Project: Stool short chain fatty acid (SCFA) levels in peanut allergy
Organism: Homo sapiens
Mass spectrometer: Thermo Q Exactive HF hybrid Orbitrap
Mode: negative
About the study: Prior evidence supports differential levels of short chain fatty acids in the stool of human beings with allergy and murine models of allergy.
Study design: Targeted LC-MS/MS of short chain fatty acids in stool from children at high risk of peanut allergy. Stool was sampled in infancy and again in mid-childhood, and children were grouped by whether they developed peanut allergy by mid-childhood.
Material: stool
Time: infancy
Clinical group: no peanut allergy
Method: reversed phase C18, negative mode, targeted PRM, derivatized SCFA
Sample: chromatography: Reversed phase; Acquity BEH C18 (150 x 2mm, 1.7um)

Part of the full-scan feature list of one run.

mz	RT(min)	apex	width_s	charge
244.986	8.48	1.6e4	60	-
384.132	8.48	5.9e3	2	-
208.073	8.48	5.4e3	16	-
255.822	8.48	4.9e3	7	-
180.931	8.48	6.3e3	2	-
354.958	8.48	7.9e3	25	-
216.967	8.48	6.0e3	15	-
207.984	8.48	5.9e3	11	-
243.011	8.48	5.8e3	12	-
181.016	8.49	1.0e4	7	-
339.910	8.49	7.4e3	9	-
220.913	8.49	4.7e3	8	-
235.991	8.49	1.3e4	5	-
174.997	8.50	2.1e4	5	-
199.059	8.50	4.8e3	8	-
307.142	8.50	1.8e4	3	-
207.976	8.50	6.3e3	15	-
283.930	8.50	4.9e3	3	-
444.892	8.51	4.8e3	5	-
237.956	8.51	4.9e3	8	-
410.879	8.51	4.8e3	5	-
174.914	8.52	2.1e4	5	-
295.882	8.52	5.6e3	11	-
169.050	8.52	4.7e3	13	-
382.912	8.52	5.1e3	12	-
354.897	8.53	5.9e3	21	-
363.889	8.53	5.3e3	18	-
356.925	8.53	5.1e3	4	-
198.922	8.53	4.6e3	12	-
235.861	8.54	1.3e4	4	-
456.863	8.54	6.4e3	40	-
415.867	8.54	6.3e3	21	-
384.863	8.54	5.6e3	5	-
191.931	8.55	7.6e3	26	-
219.863	8.55	5.5e3	37	-
172.982	8.56	6.6e3	53	-
174.915	8.56	1.9e4	4	-
235.863	8.56	1.2e4	4	-
234.934	8.56	7.1e3	40	-
421.843	8.56	5.7e3	14	-
196.947	8.57	8.2e3	13	-
298.888	8.57	5.2e3	15	-
213.113	8.57	8.0e3	6	-
227.093	8.58	6.3e3	58	-
180.912	8.58	5.0e3	4	-
463.123	8.58	4.9e3	2	-
443.832	8.58	4.8e3	5	-
217.865	8.59	2.8e4	58	-
174.997	8.59	2.1e4	5	-
235.991	8.59	1.3e4	5	-
181.016	8.59	1.0e4	6	-
288.915	8.59	4.7e3	4	-
305.918	8.60	1.3e4	60	-
168.002	8.60	8.3e3	53	-
171.946	8.60	7.3e3	41	-
204.937	8.60	6.4e3	24	-
308.908	8.60	5.7e3	32	-
231.956	8.60	5.4e3	22	-
216.967	8.60	5.1e3	10	-
411.894	8.60	1.1e4	33	-
365.890	8.61	9.5e3	3	-
192.971	8.61	6.0e3	26	-
215.010	8.62	2.4e4	2	-
380.238	8.62	1.9e4	14	-
160.841	8.62	6.6e3	44	-
162.838	8.62	6.3e3	9	-
276.923	8.62	4.9e3	21	-
158.015	8.62	4.8e3	2	-
456.880	8.62	4.6e3	8	-
265.851	8.62	1.0e4	45	-
222.052	8.63	1.1e4	3	-
327.860	8.63	5.0e3	4	-
159.893	8.63	4.7e3	13	-
171.019	8.63	6.0e3	19	-
392.847	8.63	5.3e3	25	-
174.914	8.64	2.2e4	5	-
235.862	8.64	1.3e4	5	-
180.929	8.64	1.0e4	5	-
207.878	8.64	5.8e3	11	-
205.840	8.64	1.9e4	58	-
456.128	8.64	1.2e4	2	-
436.087	8.64	7.9e3	3	-
387.107	8.65	2.5e4	3	1
447.222	8.65	1.9e4	14	-
321.943	8.65	7.4e3	40	-
210.929	8.65	5.0e3	9	-
257.819	8.65	4.7e3	5	-
255.951	8.66	1.4e4	60	-
409.068	8.66	8.0e3	2	-
272.955	8.66	6.7e3	36	-
188.907	8.66	5.5e3	13	-
256.937	8.66	5.4e3	10	-
300.920	8.66	5.3e3	4	-
346.137	8.66	4.6e3	2	-
182.921	8.66	1.3e4	8	-
441.078	8.66	7.4e3	3	-
240.903	8.66	5.8e3	2	-
420.860	8.67	5.3e3	42	-
156.987	8.67	4.8e3	6	-
275.880	8.67	2.6e4	62	-
174.997	8.68	2.1e4	10	-
442.895	8.68	1.5e4	61	-
235.991	8.68	1.3e4	11	-
181.016	8.68	9.9e3	7	-
348.860	8.68	6.1e3	26	-
207.984	8.68	5.7e3	11	-
243.011	8.68	5.5e3	12	-
162.019	8.68	1.1e4	10	-
241.133	8.68	1.0e4	4	-
316.875	8.68	6.4e3	33	-
475.861	8.68	6.3e3	27	-
171.019	8.68	5.4e3	4	-
453.927	8.68	5.8e3	26	-
196.025	8.68	4.7e3	12	-
226.900	8.68	4.7e3	7	-
273.919	8.69	9.8e3	58	-
199.899	8.69	8.8e3	15	-
458.863	8.69	7.9e3	57	-
160.892	8.69	5.3e3	6	-
172.929	8.69	5.1e3	19	-
365.890	8.70	5.9e3	3	-
201.906	8.70	5.6e3	18	-
280.939	8.70	5.1e3	14	-
411.856	8.71	5.9e3	32	-
363.877	8.71	5.3e3	2	-
215.129	8.71	4.6e3	5	-
174.914	8.72	1.7e4	3	-
326.855	8.72	4.7e3	17	-
211.097	8.72	1.1e4	19	-
198.093	8.73	1.8e4	3	-
488.830	8.73	1.3e4	60	-
165.019	8.73	5.9e3	37	-
192.971	8.73	4.9e3	7	-
356.925	8.73	4.6e3	6	-
174.915	8.73	1.7e4	2	-
235.863	8.73	1.0e4	3	-
489.872	8.73	7.3e3	58	-
209.919	8.73	6.6e3	58	-
414.158	8.73	6.5e3	2	-
420.842	8.74	2.5e4	60	1
339.912	8.74	9.1e3	20	-
324.859	8.74	7.4e3	36	-
249.919	8.74	6.9e3	35	-
416.848	8.74	6.6e3	34	-
267.887	8.74	6.1e3	35	-
287.906	8.74	9.0e3	38	-
174.926	8.74	7.4e3	32	-
160.892	8.74	4.6e3	4	-
363.889	8.74	4.6e3	3	-
208.073	8.74	4.6e3	4	-
182.921	8.74	8.9e3	2	-
481.878	8.74	7.5e3	53	-
184.950	8.74	4.9e3	4	-
276.980	8.74	4.7e3	1	-
181.016	8.75	1.0e4	4	-
197.923	8.75	7.2e3	29	-
220.913	8.75	5.5e3	13	-
488.101	8.75	5.1e3	2	-
492.807	8.75	4.9e3	15	-
366.888	8.76	5.9e3	19	-
290.950	8.76	5.0e3	10	-
321.192	8.76	4.8e3	6	-
199.899	8.78	8.2e3	13	-
489.830	8.78	6.5e3	36	-
324.943	8.78	5.5e3	28	-
441.894	8.78	5.4e3	11	-
356.112	8.78	1.2e4	3	-
419.108	8.78	6.9e3	2	-
216.967	8.78	5.7e3	30	-
277.185	8.79	1.9e4	45	-
355.104	8.79	5.6e3	2	-
235.862	8.80	1.4e4	6	-
180.929	8.80	1.1e4	7	-
244.940	8.80	6.9e3	59	-
300.920	8.80	6.6e3	29	-
236.068	8.80	6.3e3	2	-
295.882	8.80	6.2e3	28	-
168.920	8.80	5.0e3	34	-
174.914	8.80	2.1e4	6	-
337.890	8.81	1.2e4	61	-
292.909	8.81	1.2e4	59	-
482.878	8.81	6.8e3	56	-
293.180	8.81	5.8e3	50	-
198.922	8.81	4.9e3	3	-
261.920	8.81	4.7e3	3	-
271.921	8.81	2.3e4	62	-
296.126	8.81	5.5e3	2	-
183.913	8.81	5.3e3	19	-
215.010	8.82	2.2e4	2	-
160.975	8.82	1.4e4	60	-
182.921	8.82	1.3e4	9	-
233.967	8.82	6.1e3	3	-
365.890	8.82	7.2e3	4	-
194.966	8.83	5.3e3	34	-
317.893	8.83	5.1e3	11	-
267.873	8.83	1.1e4	3	-
477.079	8.83	8.1e3	2	-
255.822	8.83	4.8e3	9	-
237.908	8.84	5.2e3	25	-
456.880	8.84	5.0e3	2	-
491.074	8.84	8.4e3	3	-
207.919	8.84	7.9e3	22	-
472.160	8.86	2.4e4	2	1
339.912	8.86	7.6e3	3	-
369.947	8.86	6.0e3	3	-
410.813	8.86	4.8e3	17	-
174.997	8.87	2.2e4	3	-
235.991	8.87	1.4e4	7	-
181.016	8.87	1.1e4	7	-
243.011	8.87	6.3e3	7	-
227.967	8.87	5.2e3	23	-
416.848	8.87	5.0e3	4	-
283.955	8.87	4.9e3	4	-
199.059	8.87	4.8e3	4	-
376.116	8.87	4.6e3	2	-
246.887	8.87	1.8e4	59	-
187.934	8.87	6.5e3	41	-
323.939	8.87	6.1e3	39	-
207.984	8.87	5.3e3	9	-
156.895	8.89	7.2e3	44	-
377.845	8.89	6.5e3	34	-
174.915	8.89	2.0e4	2	-
235.863	8.89	1.3e4	2	-
164.046	8.89	7.9e3	58	-
187.873	8.89	5.1e3	20	-
421.843	8.90	5.1e3	10	-
289.891	8.90	4.9e3	12	-
174.996	8.91	1.9e4	4	-
363.870	8.91	6.9e3	48	-
415.867	8.92	5.7e3	30	-
411.186	8.92	4.7e3	2	-
460.858	8.93	5.0e3	14	-
199.898	8.93	8.8e3	21	-
414.891	8.93	7.1e3	60	-
377.219	8.93	6.4e3	13	-
214.949	8.93	6.1e3	3	-
498.013	8.93	5.7e3	2	-
290.950	8.93	5.7e3	5	-
216.937	8.93	4.6e3	2	-
182.921	8.94	1.1e4	7	-
469.110	8.94	1.0e4	3	-
388.892	8.95	1.1e4	59	-
207.976	8.95	5.6e3	31	-
324.173	8.95	5.6e3	2	-
174.914	8.95	2.1e4	6	-
235.862	8.95	1.4e4	6	-
327.059	8.95	5.5e3	2	-
327.181	8.95	4.8e3	5	-
264.063	8.95	1.4e4	3	-
281.003	8.95	8.5e3	23	-
159.102	8.96	9.5e3	18	-
305.099	8.96	7.2e3	4	-
363.876	8.96	6.1e3	13	-
309.857	8.97	1.0e4	59	-
363.889	8.97	6.0e3	6	-
311.852	8.97	5.3e3	15	-
237.111	8.97	2.4e4	4	1
339.912	8.98	8.1e3	8	-
256.921	8.98	5.8e3	23	-
317.893	8.98	5.1e3	11	-
328.895	8.98	4.7e3	5	-
334.103	8.98	1.1e4	3	-
302.092	8.98	5.9e3	3	-
329.111	8.99	1.6e4	2	-
180.930	8.99	1.0e4	9	-
171.019	8.99	4.7e3	6	-
182.900	8.99	1.0e4	46	-
392.870	8.99	6.5e3	57	-
162.912	8.99	5.2e3	2	-
241.892	8.99	5.2e3	7	-
261.920	9.00	4.7e3	12	-
297.993	9.00	1.1e4	21	-
457.112	9.00	8.8e3	3	-
341.126	9.00	8.6e3	3	-
343.894	9.00	4.6e3	9	-
424.819	9.01	1.0e4	60	-
410.879	9.01	4.6e3	8	-
223.902	9.01	9.7e3	21	-
287.913	9.01	5.0e3	12	-
354.897	9.01	4.7e3	9	-
174.997	9.02	2.1e4	7	-
235.991	9.02	1.3e4	7	-
318.875	9.02	7.1e3	14	-
243.011	9.02	5.8e3	12	-
207.984	9.02	5.0e3	11	-
410.813	9.02	4.7e3	5	-
169.086	9.03	4.7e3	19	-
194.966	9.03	4.6e3	11	-
237.956	9.03	5.6e3	3	-
280.939	9.03	5.2e3	8	-
290.874	9.03	5.2e3	18	-
444.892	9.03	5.0e3	10	-
224.921	9.03	1.1e4	61	-
339.912	9.03	9.9e3	9	-
325.863	9.03	8.4e3	44	-
456.862	9.03	6.9e3	17	-
487.238	9.03	4.7e3	2	-
456.880	9.04	5.6e3	8	-
344.980	9.05	1.6e4	7	-
209.935	9.05	1.3e4	62	-
198.922	9.05	5.5e3	10	-
210.930	9.05	4.9e3	6	-
240.903	9.05	4.8e3	4	-
330.900	9.06	1.6e4	61	-
183.913	9.06	4.9e3	3	-
174.998	9.06	1.7e4	2	-
190.947	9.06	1.0e4	30	-
192.971	9.06	6.2e3	15	-
263.890	9.06	5.9e3	20	-
174.915	9.07	1.8e4	3	-
174.887	9.07	1.2e4	29	-
235.863	9.07	1.2e4	3	-
387.107	9.07	1.0e4	3	-
329.839	9.07	7.7e3	58	-
165.930	9.07	5.1e3	2	-
365.890	9.07	6.9e3	2	-
199.002	9.07	5.4e3	16	-
190.888	9.07	5.0e3	21	-
196.947	9.08	8.0e3	25	-
464.118	9.08	5.2e3	2	-
391.898	9.08	4.8e3	9	-
207.837	9.09	2.1e4	58	-
249.905	9.09	6.3e3	57	-
493.225	9.09	5.1e3	2	-
423.844	9.09	5.2e3	3	-
289.891	9.09	4.9e3	4	-
324.883	9.10	8.9e3	59	-
327.181	9.10	4.7e3	8	-
470.144	9.10	7.2e3	2	-
284.932	9.10	5.7e3	39	-
220.913	9.10	4.6e3	3	-
185.916	9.11	7.9e3	36	-
475.861	9.11	5.5e3	15	-
174.996	9.11	1.9e4	5	-
442.149	9.11	1.8e4	3	-
283.135	9.11	1.6e4	3	-
182.921	9.11	1.0e4	11	-
359.154	9.11	8.5e3	3	-
183.913	9.11	5.8e3	6	-
322.887	9.12	1.9e4	62	-
291.167	9.12	8.6e3	4	-
417.117	9.12	6.9e3	3	-
191.107	9.12	6.6e3	24	-
280.131	9.12	6.0e3	2	-
185.118	9.12	4.8e3	7	-
171.019	9.12	4.8e3	5	-
342.052	9.12	1.2e4	3	-
243.148	9.12	1.2e4	3	-
307.151	9.12	8.9e3	3	-
366.888	9.13	7.4e3	10	-
282.141	9.13	6.9e3	2	-
213.904	9.13	5.2e3	1	-
492.807	9.13	5.0e3	7	-
272.945	9.13	5.5e3	11	-
326.188	9.14	1.8e4	26	-
447.128	9.14	8.9e3	3	-
298.157	9.14	7.9e3	6	-
435.895	9.14	5.0e3	13	-
324.176	9.14	6.1e3	2	-
392.847	9.14	5.2e3	5	-
308.907	9.14	5.2e3	3	-
222.052	9.14	1.0e4	3	-
398.887	9.14	8.1e3	42	-
273.924	9.14	7.7e3	38	-
475.269	9.15	2.3e4	2	1
235.861	9.15	1.3e4	9	-
160.935	9.15	1.2e4	16	-
443.258	9.15	6.6e3	2	-
184.950	9.15	5.0e3	2	-
173.944	9.15	4.8e3	5	-
395.909	9.15	1.5e4	61	-
326.855	9.15	6.5e3	18	-
231.956	9.15	4.9e3	2	-
311.169	9.16	1.8e4	31	-
443.097	9.16	8.2e3	2	-
415.138	9.16	8.9e3	3	-
209.085	9.17	1.5e4	5	-
277.915	9.17	1.5e4	59	-
228.903	9.17	8.9e3	27	-
348.860	9.17	6.0e3	7	-
334.993	9.17	8.5e3	2	-
438.875	9.17	7.4e3	31	-
252.904	9.18	2.3e4	56	-
332.995	9.18	1.4e4	2	-
321.157	9.18	7.6e3	3	-
433.837	9.18	6.6e3	8	-
278.972	9.18	5.5e3	41	-
165.894	9.18	1.1e4	34	-
350.098	9.18	8.9e3	2	-
487.238	9.18	8.3e3	3	-
282.110	9.18	8.0e3	2	-
298.888	9.18	5.5e3	22	-
207.984	9.18	5.4e3	4	-
276.923	9.18	5.0e3	7	-
423.844	9.18	5.0e3	2	-
237.101	9.19	1.3e4	3	-
181.016	9.19	1.0e4	13	-
304.092	9.19	7.7e3	2	-
194.988	9.19	7.1e3	37	-
191.071	9.19	6.7e3	8	-
